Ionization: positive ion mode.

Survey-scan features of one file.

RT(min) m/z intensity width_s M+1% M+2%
0.71 109.997 7.5e2 3 - -
0.71 223.983 3.9e2 3 - -
0.71 112.002 3.0e2 4 - -
0.71 200.968 2.2e2 4 - -
0.71 671.823 1.7e2 4 - -
0.71 669.818 1.7e2 4 - -
0.71 413.872 1.6e2 4 - -
0.71 112.965 1.6e2 4 - -
0.71 225.983 1.4e2 4 - -
0.71 640.865 1.4e2 4 - -
0.71 672.815 1.4e2 3 - -
0.71 231.918 1.3e2 4 - -
0.71 184.958 1.2e2 4 - -
0.71 382.919 1.2e2 4 - -
0.71 642.853 1.0e2 4 - -
0.71 415.867 9.7e1 3 - -
0.71 702.773 9.1e1 4 - -
0.71 268.943 8.7e1 4 - -
0.71 703.768 7.4e1 3 - -
0.72 140.956 4.2e2 4 - -
0.72 213.909 3.6e2 4 - -
0.72 182.957 3.4e2 4 - -
0.72 114.986 1.4e2 4 - -
0.72 255.935 1.2e2 4 - -
0.72 299.896 1.2e2 4 - -
0.72 444.826 1.2e2 3 - -
0.72 128.017 1.2e2 5 - -
0.72 244.865 1.1e2 4 - -
0.72 700.773 1.1e2 4 - -
0.72 285.889 7.6e1 3 - -
0.72 643.843 7.0e1 3 - -
0.73 111.006 3.1e2 5 - -
0.73 224.986 1.2e2 4 - -
0.73 641.855 1.2e2 4 - -
0.73 183.960 1.2e2 3 - -
0.73 201.970 7.6e1 4 - -
0.76 320.857 7.3e2 3 - -
0.76 322.860 3.2e2 2 - -
0.76 472.809 7.0e1 3 - -
0.77 610.709 1.0e2 2 - -
0.78 544.715 5.1e2 4 - -
0.78 526.745 2.9e2 3 - -
0.78 274.867 2.3e2 3 - -
0.78 528.736 1.3e2 3 - -
0.78 694.665 8.5e1 3 - -
0.78 358.829 7.8e1 4 - -
0.79 206.875 1.6e3 4 - -
0.79 632.637 4.3e2 2 - -
0.79 442.787 2.1e2 3 - -
0.79 382.756 1.9e2 2 - -
0.79 1052.435 1.4e2 3 - -
0.79 702.619 1.2e2 3 - -
0.79 720.590 1.0e2 3 - -
0.79 290.837 3.0e3 4 5 36
0.79 122.919 1.1e3 4 - -
0.79 542.717 9.6e2 3 - -
0.79 458.758 8.2e2 3 9 48
0.79 208.879 5.9e2 4 - -
0.79 380.758 4.5e2 2 - -
0.79 716.596 3.5e2 3 - -
0.79 124.920 2.2e2 3 - -
0.79 374.799 1.6e2 3 - -
0.79 294.840 1.5e2 3 - -
0.79 786.576 1.2e2 2 - -
0.79 462.753 8.6e1 2 - -
0.79 1044.432 8.4e1 2 - -
0.79 874.500 7.3e1 2 - -
0.80 622.619 1.1e2 3 - -
0.82 208.968 6.9e2 2 - -
0.82 222.983 6.1e2 2 - -
0.82 112.893 5.1e2 2 - -
0.83 185.028 8.1e2 2 - -
0.83 204.866 1.9e2 2 - -
0.83 175.113 1.8e2 2 - -
0.83 296.064 8.6e1 4 - -
0.84 171.013 1.8e2 2 - -
0.84 105.108 9.0e1 3 - -
0.84 134.044 7.1e1 4 - -
0.85 258.103 1.7e2 3 - -
0.85 348.769 9.1e1 4 - -
0.85 446.742 8.8e1 4 - -
0.85 130.042 5.1e2 4 - -
0.85 147.071 3.1e2 4 - -
0.85 174.889 1.6e2 5 - -
0.85 102.052 1.3e2 4 - -
0.86 148.052 5.7e2 3 - -
0.86 104.067 1.4e2 3 - -
0.86 149.061 6.9e1 4 - -
0.87 215.011 1.2e2 4 - -
0.88 219.021 2.3e2 4 - -
0.90 197.002 9.0e1 2 - -
0.90 138.049 3.0e2 3 - -
0.91 293.056 3.8e2 2 - -
0.92 490.165 4.1e2 4 - -
0.92 116.064 3.4e2 2 - -
0.92 161.087 1.0e2 5 - -
0.93 543.115 1.5e3 3 24 14
0.93 335.055 3.8e2 2 - -
0.93 363.060 3.7e2 2 - -
0.93 148.056 3.3e2 6 - -
0.93 145.044 2.6e2 3 - -
0.93 276.111 1.5e2 3 - -
0.93 261.031 8.4e1 6 - -
0.93 366.098 7.6e1 3 - -
0.94 325.103 8.5e2 2 15 -
0.94 348.060 8.3e2 3 - -
0.94 127.033 3.8e2 4 - -
0.94 343.116 3.4e2 2 - -
0.94 685.218 1.6e2 2 - -
0.94 289.087 1.5e2 2 - -
0.94 163.055 1.4e2 4 - -
0.94 123.052 1.1e2 2 - -
0.96 381.053 3.7e3 10 - -
0.96 382.067 1.4e3 7 - -
0.96 383.067 1.0e3 8 19 -
0.96 723.177 6.8e2 3 26 14
0.96 365.096 4.5e2 8 - -
0.96 1065.284 2.8e2 4 43 -
0.96 503.197 1.9e2 3 - -
0.96 1407.397 1.8e2 3 66 -
0.96 1750.504 1.1e2 3 - -
0.96 381.637 7.5e1 2 - -
0.96 263.009 4.0e2 12 - -
0.96 460.192 2.5e2 2 - -
0.96 476.152 1.2e2 10 - -
0.96 738.136 9.5e1 11 - -
0.97 118.083 1.4e2 3 - -
0.97 1139.217 9.6e1 5 - -
0.97 799.110 7.7e1 5 - -
0.98 859.101 1.6e2 7 41 -
0.98 797.116 1.4e2 5 - -
0.98 1201.212 1.0e2 5 - -
0.99 277.024 1.6e2 7 - -
1.01 516.993 1.7e2 7 - -
1.07 396.028 8.0e1 7 - -
1.11 242.987 1.3e2 8 - -
1.12 242.983 1.2e2 9 - -
1.16 263.010 1.8e2 10 - -
1.16 365.102 7.7e1 7 - -
1.32 118.082 1.3e2 3 - -
1.33 348.058 1.0e3 3 - -
1.33 219.092 8.9e1 2 - -
1.34 161.090 8.7e1 2 - -
1.43 150.053 1.4e2 6 - -
1.44 133.028 8.1e1 6 - -
1.49 242.986 1.4e2 7 - -
1.51 169.009 1.4e2 7 12 -
1.55 437.966 1.1e2 5 - -
1.56 393.975 1.5e2 6 - -
1.56 138.998 1.3e2 7 9 -
1.56 438.972 9.6e1 4 - -
1.56 129.013 1.3e2 7 - -
1.68 337.082 8.1e1 8 27 -
1.78 165.048 3.8e2 6 14 -
1.78 123.039 3.8e2 5 9 -
1.79 514.111 1.1e2 4 - -
1.80 322.075 4.7e2 4 32 -
1.80 643.154 4.0e2 3 - -
1.82 332.127 2.3e2 3 - -
1.87 182.074 4.8e2 5 14 -
1.88 613.143 8.1e2 3 24 17
1.88 307.068 6.7e2 3 34 -
1.88 165.048 3.5e2 4 - -
1.88 308.076 1.9e2 3 - -
1.88 136.072 1.9e2 4 - -
1.88 355.066 1.3e2 3 - -
1.88 130.046 1.1e2 9 15 -
1.88 147.042 7.6e1 4 - -
1.88 298.558 7.2e1 3 28 -
1.89 484.105 2.3e2 4 - -
1.89 101.020 1.5e2 4 - -
1.89 289.967 8.6e1 3 - -
1.95 348.061 2.8e2 2 14 -
1.96 132.097 2.3e2 4 - -
1.98 269.102 2.3e2 3 - -
1.99 136.058 2.1e2 3 - -
2.05 132.096 4.0e2 4 - -
2.16 229.150 1.2e2 3 - -
2.55 166.079 5.7e2 3 - -
2.55 120.075 4.2e2 3 10 -
2.55 167.086 9.6e1 3 - -
2.71 220.111 3.3e2 2 - -
2.71 404.141 7.1e1 7 - -
2.88 158.958 8.4e1 41 - -
2.93 475.170 1.1e2 3 - -
2.94 319.132 9.5e1 3 - -
3.05 501.117 1.4e2 3 - -
3.10 235.141 2.0e2 3 - -
3.14 157.081 7.1e1 5 - -
3.15 448.185 4.5e2 3 - -
3.19 188.065 3.9e2 4 20 -
3.20 205.092 2.0e2 3 - -
3.24 307.162 8.2e1 4 - -
3.26 561.233 2.5e2 3 - -
3.34 265.148 8.4e1 2 - -
3.35 231.165 9.6e1 4 - -
3.55 158.957 7.9e1 9 - -
3.60 581.132 3.6e3 3 35 9
3.60 1161.270 8.4e1 3 - -
3.60 563.130 7.9e1 2 - -
3.61 580.134 8.4e1 2 - -
3.64 436.165 1.1e2 8 - -
3.64 177.050 1.6e2 3 - -
3.74 158.958 9.4e1 29 - -
3.80 582.141 3.3e3 4 31 8
3.80 1161.272 2.2e2 3 57 26
3.80 1741.404 1.3e2 3 82 -
3.80 1214.177 9.5e1 3 - -
3.81 563.125 2.0e2 3 - -
3.81 613.128 1.9e2 4 30 -
3.81 579.122 1.2e2 4 - -
3.81 603.114 1.1e2 6 - -
3.81 608.097 7.6e1 4 - -
3.81 680.056 7.5e1 4 - -
3.84 406.157 1.7e2 11 25 -
3.86 408.172 8.9e1 3 - -
3.86 581.131 4.3e3 4 - -
3.89 565.137 3.8e3 3 35 10
3.91 233.078 9.9e1 4 - -
3.93 611.139 5.1e3 3 - -
3.93 612.151 1.8e3 3 31 -
3.93 610.140 1.1e2 3 - -
3.93 643.134 9.7e1 3 - -
3.93 665.067 9.6e1 3 - -
3.94 449.103 1.2e2 4 - -
3.95 515.128 7.9e1 3 - -
3.97 727.187 9.6e1 4 - -
3.97 727.195 1.2e2 4 - -
4.00 595.150 1.2e2 4 - -
4.06 1182.195 1.0e2 3 99 -
4.06 664.061 7.3e1 3 - -
4.07 565.114 6.4e3 2 - -
4.07 566.143 3.9e3 3 31 7
4.07 547.130 3.2e2 4 29 -
4.07 1129.280 2.4e2 3 62 22
4.07 1693.419 1.5e2 2 102 -
4.07 587.127 1.3e2 5 33 -
4.07 1151.267 7.2e1 4 - -
4.08 956.110 1.2e2 2 94 33
4.08 957.128 9.3e1 4 - -
4.08 727.185 7.1e1 4 - -
4.08 341.072 1.5e2 3 - -
4.08 730.034 1.4e2 3 68 21
4.09 340.064 6.8e2 3 - -
4.10 437.982 9.6e1 4 - -
4.12 449.094 1.3e3 3 - -
4.13 450.104 3.0e2 4 - -
4.14 773.177 7.5e1 3 - -
4.15 547.137 1.8e2 4 - -
4.16 566.144 2.0e3 4 29 6
4.17 587.127 1.3e2 3 - -
4.23 158.956 8.5e1 3 - -
4.26 236.172 5.1e2 3 - -
4.26 237.184 7.2e1 3 - -
4.28 595.147 4.6e3 4 43 12
4.29 433.105 1.9e2 3 28 -
4.29 617.129 1.3e2 3 - -
4.29 1242.226 8.1e1 3 - -
4.30 648.059 1.7e2 4 - -
4.30 649.069 1.2e2 4 32 -
4.35 480.213 4.5e2 3 30 -
4.39 565.142 1.5e2 4 - -
4.39 179.065 9.4e1 4 - -
4.39 779.159 7.5e1 4 - -
4.40 757.181 4.2e3 3 38 12
4.42 625.157 5.4e3 4 34 10
4.42 787.192 4.6e3 3 39 13
4.42 482.228 3.9e2 4 - -
4.42 463.111 1.0e2 3 - -
4.42 679.083 7.8e1 3 38 -
4.43 678.067 8.4e1 3 - -
4.43 647.151 7.8e1 6 - -
4.45 535.131 3.2e2 3 - -
4.46 536.143 1.0e2 2 30 -
4.46 480.212 4.4e2 3 27 -
4.51 482.229 2.6e2 3 29 -
4.53 683.130 9.9e2 3 31 9
4.53 653.120 1.9e2 4 - -
4.60 787.193 9.6e1 5 40 27
4.63 347.161 1.3e2 4 - -
4.64 339.063 2.9e2 3 - -
4.66 503.180 5.6e2 3 34 8
4.66 538.219 1.2e2 3 - -
4.66 323.122 1.1e2 3 - -
4.66 520.186 9.8e1 2 - -
4.66 593.138 9.5e1 4 - -
4.66 669.149 9.5e1 2 - -
4.67 757.179 2.5e2 3 40 -
4.67 595.148 7.1e1 6 - -
4.68 787.195 1.1e2 4 53 -
4.68 147.040 9.0e1 3 - -
4.69 331.148 1.0e2 4 - -
4.72 463.114 1.9e2 3 22 -
4.74 449.096 1.6e2 3 - -
4.74 339.064 1.4e2 5 - -
4.85 801.206 5.7e3 3 39 13
4.85 823.184 8.9e1 5 - -
4.86 741.186 3.1e3 4 40 13
4.86 177.050 7.4e1 4 - -
4.87 331.073 6.2e2 4 - -
4.87 493.122 5.5e2 4 29 7
4.88 771.189 8.8e3 4 37 11
4.88 332.081 1.2e2 3 - -
4.88 793.180 1.2e2 5 - -
4.89 825.120 9.9e1 4 - -
4.91 655.172 3.1e2 3 28 -
4.91 347.072 1.0e2 5 - -
4.96 515.146 1.2e2 4 - -
4.99 182.184 1.5e2 4 - -
5.04 639.176 1.2e3 4 35 -
5.10 577.142 3.9e2 4 34 7
5.12 625.163 2.6e2 4 34 -
5.12 741.186 3.7e2 4 43 12
5.16 801.203 1.2e2 4 - -
5.17 771.197 4.0e2 4 38 14
5.18 799.155 8.0e1 5 - -
5.23 353.080 2.5e2 7 23 -
5.26 859.173 6.1e2 4 43 -
5.29 1038.156 1.1e2 3 - -
5.29 331.075 8.6e1 4 - -
5.30 493.113 3.8e3 4 37 -
5.30 985.240 6.8e2 4 - -
5.30 495.130 4.1e2 4 20 7
5.30 829.169 1.4e2 5 45 13
5.30 987.245 1.3e2 3 - -
5.30 588.068 7.6e1 4 35 -
5.31 492.114 8.8e1 5 - -
5.33 463.115 2.3e2 4 28 -
5.33 214.175 1.4e2 3 - -
5.34 507.102 1.0e2 4 34 -
5.51 493.124 3.8e2 5 34 -
5.51 831.213 3.1e2 3 50 -
5.51 744.195 7.8e1 5 - -
5.52 745.187 1.5e2 3 41 -
5.53 719.204 5.1e2 4 - -
5.53 754.241 9.2e1 4 - -
5.54 689.194 5.6e2 4 41 12
5.54 720.216 2.0e2 4 - -
5.54 515.138 1.8e2 3 - -
5.65 659.190 9.8e1 4 41 -
5.67 801.209 2.7e2 5 44 -
5.72 689.194 5.5e2 4 37 11
5.81 579.126 8.1e1 4 - -
5.83 557.151 1.1e2 5 - -
6.04 699.183 7.4e1 5 39 -
6.12 689.198 1.0e2 5 40 -
6.13 689.187 1.1e2 4 37 -
6.39 761.212 9.4e2 5 39 -
6.39 557.152 4.5e2 6 32 8
6.39 801.202 2.6e2 5 - -
6.39 796.252 2.3e2 4 39 -
7.07 331.076 1.3e2 7 - -
7.08 527.149 7.4e1 7 - -
7.16 293.206 7.3e1 7 - -
7.56 353.223 1.4e2 9 - -
7.56 295.222 8.7e1 11 - -
7.66 179.137 1.9e2 11 19 -
7.66 161.129 1.4e2 10 16 -
7.67 238.062 8.4e1 9 - -
7.80 113.961 6.9e1 96 - -
7.90 158.958 1.6e2 267 - -
7.91 549.296 1.4e2 6 - -
7.91 549.291 1.6e2 13 - -
7.91 567.301 7.7e1 9 - -
8.16 128.948 7.0e1 43 - -
8.35 130.964 7.7e1 182 - -
9.01 387.170 6.1e2 21 - -
9.01 418.214 2.0e2 22 33 -
9.03 388.175 1.6e2 21 - -
9.06 409.153 2.7e2 22 - -
9.06 432.230 1.5e2 10 - -
9.07 105.067 7.3e1 9 - -
10.17 158.957 9.5e1 12 12 -
10.28 158.959 1.0e2 11 16 -
10.38 518.309 1.2e2 8 - -
10.55 158.957 1.1e2 14 - -
10.65 518.311 1.4e2 10 - -
10.90 158.958 9.2e1 16 - -
11.03 158.959 7.5e1 3 - -
11.16 158.958 8.3e1 21 - -
11.26 521.337 7.1e1 4 - -
11.40 478.282 1.1e2 11 33 -
11.45 520.328 3.6e2 12 29 -
11.48 158.959 8.3e1 30 - -
11.97 313.225 7.9e1 7 - -
11.98 335.270 7.3e1 5 - -
12.00 357.256 1.3e2 6 26 -
12.01 401.280 1.6e2 20 - -
12.02 445.303 8.0e1 10 - -
12.08 357.257 1.1e2 5 - -
12.09 496.329 1.0e2 19 31 -
13.05 139.985 7.0e1 40 - -
13.97 184.981 7.4e1 31 - -
14.00 143.957 7.3e1 28 - -
14.47 139.985 8.4e1 71 - -
14.92 184.980 8.2e1 25 - -
14.97 243.879 7.6e1 9 - -
15.10 141.977 9.4e1 9 - -
15.12 522.493 7.9e1 11 - -
15.13 112.011 3.9e2 53 - -
